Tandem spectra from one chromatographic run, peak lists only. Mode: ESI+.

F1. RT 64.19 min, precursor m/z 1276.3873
dominant (over 70%): 968.8451 / 1033.9879 / 1259.4751. major (30 to 70%): 325.1039 / 400.2752 / 489.1896 / 633.6598 / 824.0560 / 983.7992 / 1006.7714 / 1021.0281 / 1211.8376 / 1215.1896 / 1216.8345 / 1240.3474. minor (10 to 30%): 286.1828 / 424.3998 / 700.3328 / 762.4652 / 809.6193 / 1068.0013 / 1089.9144 / 1155.5721.

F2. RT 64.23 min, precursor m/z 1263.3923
dominant (over 70%): 429.0739. major (30 to 70%): 355.1339 / 430.1143 / 1185.9584. minor (10 to 30%): 340.9711 / 503.2428 / 504.0349 / 577.4565 / 949.2554 / 1200.3123. trace (up to 10%): 267.0444 / 281.1645 / 300.1107 / 344.1679 / 354.3918 / 371.4377 / 445.2403 / 489.7826 / 518.7015 / 594.4472 / 610.4268 / 650.0018 / 652.5629 / 755.5249 / 795.8397 / 815.3854 / 830.8245 / 947.3488 / 964.4866 / 978.7639 / 1169.9626 / 1204.1743 / 1245.8284.

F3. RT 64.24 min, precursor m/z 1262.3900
dominant (over 70%): 355.1258 / 429.1384. major (30 to 70%): 281.0332 / 341.0569 / 503.1556 / 1185.3312 / 1199.3639. minor (10 to 30%): 325.0198 / 326.9740 / 356.0186 / 369.1132 / 371.0829 / 445.0882 / 815.5721. trace (up to 10%): 339.0043 / 391.3100 / 415.0462 / 493.5092 / 519.1204 / 551.6911 / 577.3850 / 652.3057 / 659.7802 / 771.6101 / 823.0040 / 854.1714 / 854.8492 / 870.1589 / 915.1488 / 1033.7390 / 1044.6106 / 1046.1233 / 1169.1664 / 1180.8779 / 1218.7136 / 1245.3805.

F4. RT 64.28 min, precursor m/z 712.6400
dominant (over 70%): 425.4444 / 426.4608. major (30 to 70%): 579.6189. minor (10 to 30%): 431.3131 / 439.4401 / 459.4911 / 588.6173 / 597.6763 / 607.6241 / 694.7086 / 695.7100. trace (up to 10%): 203.1376 / 253.2823 / 269.2599 / 325.3551 / 383.3623 / 409.7512 / 414.3648 / 429.5254 / 564.4910 / 566.6664 / 575.6708 / 576.4613 / 577.6898 / 578.6376 / 591.5641 / 592.7515 / 596.4852 / 603.6582 / 610.4615 / 638.5590 / 649.7419 / 653.7173 / 666.5563 / 667.5935 / 693.6051.

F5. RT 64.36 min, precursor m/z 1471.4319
dominant (over 70%): 873.4451. major (30 to 70%): 599.5098. minor (10 to 30%): 428.9537 / 875.6669 / 896.5273 / 1415.6965 / 1416.7292 / 1417.4164. trace (up to 10%): 575.2620 / 623.5854 / 853.5243 / 855.4833 / 872.7448 / 874.1974 / 879.6672 / 898.6204 / 899.6868 / 1412.7667.

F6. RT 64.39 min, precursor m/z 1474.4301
dominant (over 70%): 873.6182 / 875.5685. major (30 to 70%): 599.6456. minor (10 to 30%): 600.8494 / 876.5120 / 901.6592 / 967.5237 / 1131.9966 / 1411.5487 / 1417.9612. trace (up to 10%): 564.3340 / 627.6854 / 857.8459 / 874.6805 / 1410.4503 / 1417.1931 / 1428.9919.

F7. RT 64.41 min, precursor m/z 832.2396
dominant (over 70%): 355.0707. major (30 to 70%): 149.0452 / 221.0848 / 281.0518 / 285.0103 / 299.0625. minor (10 to 30%): 225.0434 / 239.0954 / 341.0188 / 344.9771 / 359.0294 / 400.9857 / 415.0376. trace (up to 10%): 167.0557 / 184.0736 / 266.9994 / 326.9661 / 418.9963 / 429.0895.

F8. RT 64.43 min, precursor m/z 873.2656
dominant (over 70%): 813.6956. major (30 to 70%): 599.5214 / 814.7203 / 854.8406 / 855.7662. minor (10 to 30%): 183.9900 / 573.5459 / 577.5215 / 616.5278 / 687.5453 / 690.6768 / 731.7069 / 732.7798 / 812.8051 / 827.2983 / 829.6179. trace (up to 10%): 274.9476 / 479.2635 / 571.5240 / 575.6221 / 589.6744 / 590.4977 / 601.6399 / 602.4734 / 603.5800 / 614.5975 / 615.5596 / 689.8453 / 730.6169 / 773.7675 / 784.8866 / 786.3287 / 801.5261 / 830.5402 / 837.1628 / 840.7941.

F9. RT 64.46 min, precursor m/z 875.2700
dominant (over 70%): 733.6858 / 831.7648. major (30 to 70%): 734.7155 / 832.7273. minor (10 to 30%): 184.0599 / 601.6541. trace (up to 10%): 549.5878 / 600.6677 / 647.7102 / 690.8354 / 713.2714 / 751.8600 / 752.8004 / 829.9351 / 831.1401 / 833.5863 / 834.3020 / 857.8645.

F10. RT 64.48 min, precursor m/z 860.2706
dominant (over 70%): 801.6385. major (30 to 70%): 355.0236 / 674.5581 / 675.5864 / 772.7802 / 773.5233 / 800.3801 / 841.7629. minor (10 to 30%): 184.0337 / 208.0253 / 429.0315 / 573.6689 / 576.8080 / 602.5638 / 603.4828 / 652.6241 / 653.6487 / 677.5867 / 713.6611 / 714.7080 / 719.7708 / 762.8000 / 772.0303 / 816.7198 / 842.7281 / 843.7722. trace (up to 10%): 474.4271 / 503.2146 / 561.5413 / 563.5191 / 589.5680 / 615.3832 / 737.6836 / 761.5813 / 802.7412 / 814.9385.

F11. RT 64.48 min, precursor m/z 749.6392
dominant (over 70%): 184.0129. minor (10 to 30%): 185.0541 / 364.2542 / 626.6295 / 731.6427. trace (up to 10%): 365.3181 / 385.2463 / 386.3093 / 608.6760 / 625.6772 / 651.5948 / 704.7144 / 732.7039.

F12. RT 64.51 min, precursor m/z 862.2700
dominant (over 70%): 802.6501 / 803.6561. major (30 to 70%): 563.4940 / 589.5765 / 590.7336 / 677.6147 / 775.6853 / 844.9689. minor (10 to 30%): 355.0789 / 548.5220 / 549.6785 / 561.6307 / 562.4467 / 564.6091 / 575.5898 / 578.1140 / 588.5735 / 591.6407 / 592.5922 / 655.6566 / 720.8903 / 721.7528 / 804.6857 / 816.7855 / 817.6642 / 825.7729 / 843.9174. trace (up to 10%): 184.0264 / 207.9020 / 535.2230 / 547.4556 / 560.2909 / 616.5697 / 673.6985 / 764.6715 / 781.7690.

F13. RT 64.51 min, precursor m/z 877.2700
dominant (over 70%): 735.6593 / 736.7156. major (30 to 70%): 833.6078. minor (10 to 30%): 184.0787 / 813.8445 / 817.6219 / 818.6007 / 858.8646 / 859.8551. trace (up to 10%): 497.4135 / 519.6144 / 547.6148 / 550.4613 / 573.6110 / 575.6244 / 577.5303 / 594.5197 / 603.5665 / 606.6497 / 621.6605 / 631.6279 / 710.0327 / 713.6820 / 714.7017 / 733.7510 / 737.6204 / 745.7836 / 758.7935 / 791.4893 / 800.6792 / 816.6740 / 832.6686 / 834.5341 / 841.7963 / 842.8301 / 860.8215.

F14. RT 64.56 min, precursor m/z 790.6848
dominant (over 70%): 184.0220. major (30 to 70%): 605.5868. minor (10 to 30%): 184.9202. trace (up to 10%): 649.5484 / 666.6630 / 747.4980 / 772.7625.

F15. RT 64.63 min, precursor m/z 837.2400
dominant (over 70%): 777.6838. major (30 to 70%): 778.6692. minor (10 to 30%): 357.0921 / 358.0664 / 652.6117 / 776.7021. trace (up to 10%): 283.0316 / 355.0887 / 356.0764 / 359.0641 / 360.0700 / 420.3310 / 563.5159 / 651.6207 / 653.6680 / 819.9633.

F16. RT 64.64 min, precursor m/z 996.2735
dominant (over 70%): 236.9672. minor (10 to 30%): 311.0554 / 355.0269 / 371.0545 / 429.1182. trace (up to 10%): 206.9567 / 266.9210 / 280.9476 / 341.0348 / 385.1308 / 445.0724 / 459.1536 / 503.0992 / 533.2025 / 607.1674 / 681.2058 / 964.3063 / 977.9813 / 978.8645.

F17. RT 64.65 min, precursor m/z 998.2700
dominant (over 70%): 237.0794. minor (10 to 30%): 238.0795 / 239.0753. trace (up to 10%): 181.0709 / 189.2257 / 223.0646 / 269.9781 / 863.9843 / 913.8931.

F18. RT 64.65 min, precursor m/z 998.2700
dominant (over 70%): 237.0405. major (30 to 70%): 238.0472. minor (10 to 30%): 239.0008 / 311.0439 / 355.1144 / 835.7698 / 836.8389 / 980.1708. trace (up to 10%): 207.0814 / 209.0488 / 281.0669 / 312.1079 / 313.1398 / 341.0932 / 356.1469 / 357.1895 / 371.1136 / 372.1631 / 385.2318 / 429.1062 / 430.0772 / 431.1313 / 445.1118 / 459.1409 / 503.1543 / 505.2025 / 519.1858 / 521.2408 / 533.2310 / 534.3657 / 609.2910 / 683.3341 / 809.7488 / 937.9878 / 966.2769 / 981.1543.

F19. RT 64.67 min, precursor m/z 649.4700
dominant (over 70%): 442.3738. major (30 to 70%): 441.3873 / 443.3466 / 592.5066. minor (10 to 30%): 593.4736. trace (up to 10%): 347.2369 / 348.2620 / 385.3184 / 386.2939 / 591.5133.

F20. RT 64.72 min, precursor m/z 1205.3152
dominant (over 70%): 371.1187 / 429.2545. major (30 to 70%): 341.0392 / 355.0809 / 372.1272 / 430.1513 / 445.3778 / 446.1745 / 1170.1572 / 1188.0760. minor (10 to 30%): 268.9885 / 281.1672 / 324.9179 / 342.1092 / 356.1221 / 415.1963 / 416.1282 / 503.3123 / 520.2717 / 610.2096 / 767.8153 / 836.7886 / 838.8130 / 884.6873 / 1119.2578 / 1180.4768. trace (up to 10%): 267.9892 / 282.1292 / 326.9634 / 504.0870 / 609.4753 / 923.5751 / 991.8082 / 1159.9812.

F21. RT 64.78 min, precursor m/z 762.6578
dominant (over 70%): 183.9872. major (30 to 70%): 663.4512. minor (10 to 30%): 577.5432 / 745.6398. trace (up to 10%): 185.0008 / 464.4713 / 601.5750 / 621.6484 / 717.5586 / 744.7360.

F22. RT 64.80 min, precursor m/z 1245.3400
dominant (over 70%): 1227.2727 / 1228.2316. major (30 to 70%): 813.9292 / 880.9885 / 889.8102 / 954.9635 / 1057.9888 / 1128.6372 / 1189.7432 / 1215.8221. minor (10 to 30%): 495.1778 / 512.5659 / 575.5001 / 634.1399 / 656.3742 / 678.6877 / 709.7346 / 814.6421 / 826.7438 / 835.8040 / 837.6171 / 839.5947 / 842.8906 / 867.4912 / 887.8369 / 952.8990 / 954.1426 / 993.9160 / 1051.2161 / 1101.0741 / 1113.7450 / 1164.1864 / 1165.0916 / 1182.2211 / 1185.2683 / 1186.0830.

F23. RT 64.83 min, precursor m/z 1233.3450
dominant (over 70%): 1075.8822. major (30 to 70%): 354.9432 / 371.1688 / 446.1003 / 621.3712 / 865.8527 / 1013.1218 / 1051.9176 / 1172.3138 / 1214.9738. minor (10 to 30%): 299.0701 / 326.0110 / 445.2242 / 454.5211 / 466.3819 / 502.6811 / 596.1841 / 817.6261 / 855.8558 / 937.6179 / 970.1337 / 1053.3079 / 1088.0807 / 1136.8016 / 1174.2937 / 1216.1005. trace (up to 10%): 280.9568 / 325.0295.

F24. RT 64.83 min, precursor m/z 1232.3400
dominant (over 70%): 371.1189 / 1214.2552. major (30 to 70%): 355.0593 / 445.0835 / 799.8925 / 828.7502 / 1144.0840 / 1172.1294 / 1173.0836 / 1190.2037 / 1216.5658. minor (10 to 30%): 341.1368 / 429.2104 / 470.3702 / 625.8113 / 666.5546 / 673.5044 / 706.5624 / 827.6012 / 835.8303 / 838.9402 / 848.5591 / 863.1002 / 887.6597 / 889.0618 / 896.5677 / 905.7432 / 953.6765 / 968.0753 / 976.7196 / 993.8964 / 1083.4843 / 1135.1849 / 1151.5636. trace (up to 10%): 486.2741 / 1006.9124.

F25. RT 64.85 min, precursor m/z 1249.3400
dominant (over 70%): 1206.7545 / 1231.0543. major (30 to 70%): 782.4027 / 925.0665 / 1137.2659 / 1172.3403 / 1219.5819. minor (10 to 30%): 283.2629 / 377.3024 / 431.3716 / 498.4460 / 584.3959 / 643.3960 / 764.4290 / 796.0303 / 910.9768 / 940.9907 / 1150.2668 / 1191.7511 / 1196.3281. trace (up to 10%): 367.2991 / 613.4972 / 836.9349 / 965.2463.

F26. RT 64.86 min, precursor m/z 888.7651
dominant (over 70%): 843.7422. major (30 to 70%): 587.5295 / 589.5454 / 829.6545. minor (10 to 30%): 563.4949 / 575.5723 / 591.6478 / 601.5653 / 615.5767 / 617.5614 / 870.7416 / 871.7972. trace (up to 10%): 547.5849 / 549.5505 / 561.5101 / 573.5395 / 577.5411 / 590.4752 / 603.6057 / 705.6321 / 801.5696 / 825.7380 / 853.9139 / 855.8663.

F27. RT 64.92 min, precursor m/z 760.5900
dominant (over 70%): 184.0536 / 743.7094. major (30 to 70%): 463.4001 / 599.5653 / 619.6627. minor (10 to 30%): 742.7922. trace (up to 10%): 392.3363 / 435.3258 / 461.4468 / 465.3958 / 489.4572 / 571.5228 / 573.5540 / 627.5955 / 725.6310.

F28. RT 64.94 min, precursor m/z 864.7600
dominant (over 70%): 805.6028. major (30 to 70%): 577.5112 / 801.7095 / 864.7574. minor (10 to 30%): 545.4781 / 549.5762 / 551.5086 / 563.5162 / 575.5217 / 591.6130 / 593.5338 / 681.6215 / 819.7588 / 846.7437. trace (up to 10%): 184.0469 / 317.1620 / 521.5442 / 547.5779 / 550.6218 / 564.5458 / 565.4988 / 576.4680 / 585.5253 / 590.6183 / 592.5116 / 603.6549 / 609.4803 / 611.6326 / 619.6432 / 679.6656 / 723.7188 / 783.6929 / 806.4532 / 819.0298 / 847.7856.

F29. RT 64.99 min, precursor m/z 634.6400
dominant (over 70%): 264.2692 / 265.2725. major (30 to 70%): 266.2757. minor (10 to 30%): 252.2690 / 253.2724 / 268.3004 / 282.2798 / 283.2830. trace (up to 10%): 254.2758 / 284.2860 / 369.3921 / 616.6361 / 634.6436.

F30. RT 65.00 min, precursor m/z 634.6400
dominant (over 70%): 615.7162. major (30 to 70%): 264.2815 / 265.2732 / 616.6379. minor (10 to 30%): 603.7076. trace (up to 10%): 266.2663 / 282.2770 / 283.2816 / 368.4010 / 369.4279 / 604.7092 / 617.3014.

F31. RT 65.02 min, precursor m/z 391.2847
dominant (over 70%): 148.9778 / 279.1009. major (30 to 70%): 113.1160. minor (10 to 30%): 166.9301 / 261.0426 / 373.2977.

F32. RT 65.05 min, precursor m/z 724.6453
dominant (over 70%): 364.2349 / 679.4642. major (30 to 70%): 361.2214 / 706.5433. minor (10 to 30%): 424.2787 / 425.3085 / 438.4485 / 549.5354 / 591.5391 / 605.6394 / 623.4370 / 681.5311 / 707.6725 / 724.6495. trace (up to 10%): 423.4036 / 426.4095 / 427.3905 / 439.4428 / 451.3878 / 452.4033 / 453.4335 / 478.4552 / 479.4901 / 548.6639 / 577.5798 / 590.5299 / 600.6187 / 619.5040 / 626.4979 / 660.6726 / 661.7123 / 688.7551.

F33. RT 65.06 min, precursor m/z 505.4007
dominant (over 70%): 487.4709. major (30 to 70%): 460.2893. minor (10 to 30%): 281.1342 / 282.0996 / 283.0513 / 417.1768 / 445.4828 / 447.4542 / 459.3741 / 488.4174 / 496.9220. trace (up to 10%): 137.1443 / 154.9660 / 175.1809 / 193.1573 / 197.1163 / 221.1187 / 249.1908 / 253.1838 / 319.3382 / 329.1825 / 331.3020 / 341.1200 / 387.9708 / 391.4773 / 395.4434 / 430.5048 / 433.4703 / 442.1534 / 446.3630 / 448.5273 / 449.3868 / 461.2906 / 469.4610 / 477.5267 / 489.0822.

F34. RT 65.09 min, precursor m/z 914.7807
dominant (over 70%): 869.7759. minor (10 to 30%): 575.5630 / 587.5489 / 589.5637 / 613.5547 / 615.5724 / 855.6519. trace (up to 10%): 535.6437 / 573.5667 / 591.6698 / 599.5259 / 601.6002 / 602.6383 / 617.6348 / 851.7955 / 856.6964 / 859.5581 / 868.9374 / 879.9167 / 896.8564 / 897.8429.

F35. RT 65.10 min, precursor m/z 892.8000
dominant (over 70%): 184.0736. trace (up to 10%): 125.0001 / 317.2096.

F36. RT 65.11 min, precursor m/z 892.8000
dominant (over 70%): 575.5751 / 829.8013. major (30 to 70%): 549.5533 / 573.5805 / 892.8104. minor (10 to 30%): 547.5389 / 601.5841. trace (up to 10%): 184.0527 / 577.5826 / 591.5421 / 593.6630 / 611.5571 / 613.6289 / 635.5295 / 637.5537 / 707.6323 / 810.8187 / 811.7844 / 833.6738 / 847.7836 / 875.0146.

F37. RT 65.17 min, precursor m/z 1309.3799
dominant (over 70%): 1261.3296. minor (10 to 30%): 355.1900 / 356.2222 / 429.1346 / 431.1931 / 1170.0725 / 1245.4010 / 1275.5476 / 1292.8043. trace (up to 10%): 325.1111 / 327.2335 / 415.1394 / 1091.8876 / 1260.2638.

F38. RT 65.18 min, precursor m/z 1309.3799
dominant (over 70%): 1260.2920. major (30 to 70%): 429.1882. minor (10 to 30%): 430.2219 / 1244.3423 / 1259.0781 / 1274.4712. trace (up to 10%): 340.9046 / 371.1774 / 578.1279 / 1134.0797 / 1243.3893 / 1247.3057 / 1291.3856.

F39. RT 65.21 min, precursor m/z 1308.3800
dominant (over 70%): 1259.4884. minor (10 to 30%): 355.2623 / 429.1139 / 503.1962 / 717.8007 / 1243.4860 / 1258.6134 / 1290.1763. trace (up to 10%): 340.9987 / 345.0886 / 651.2032 / 839.7308 / 1024.1017 / 1273.5708 / 1291.4764.

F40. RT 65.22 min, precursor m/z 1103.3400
dominant (over 70%): 237.0795. major (30 to 70%): 238.0802. minor (10 to 30%): 239.0761. trace (up to 10%): 149.0448 / 163.0604 / 223.0645 / 311.0980.

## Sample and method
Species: Mus musculus
Instrument: LTQ Orbitrap Velos
Preparation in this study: MPLEx chloroform/methanol extraction of homogenized lung; lipid (organic) phase analyzed by LC-MS/MS on LTQ Orbitrap Velos, positive mode.
Time: 1 days
Material: lung
Method: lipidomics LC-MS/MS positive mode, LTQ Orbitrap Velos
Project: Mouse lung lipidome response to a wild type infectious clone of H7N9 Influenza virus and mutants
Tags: omics, lipidomics, H7N9
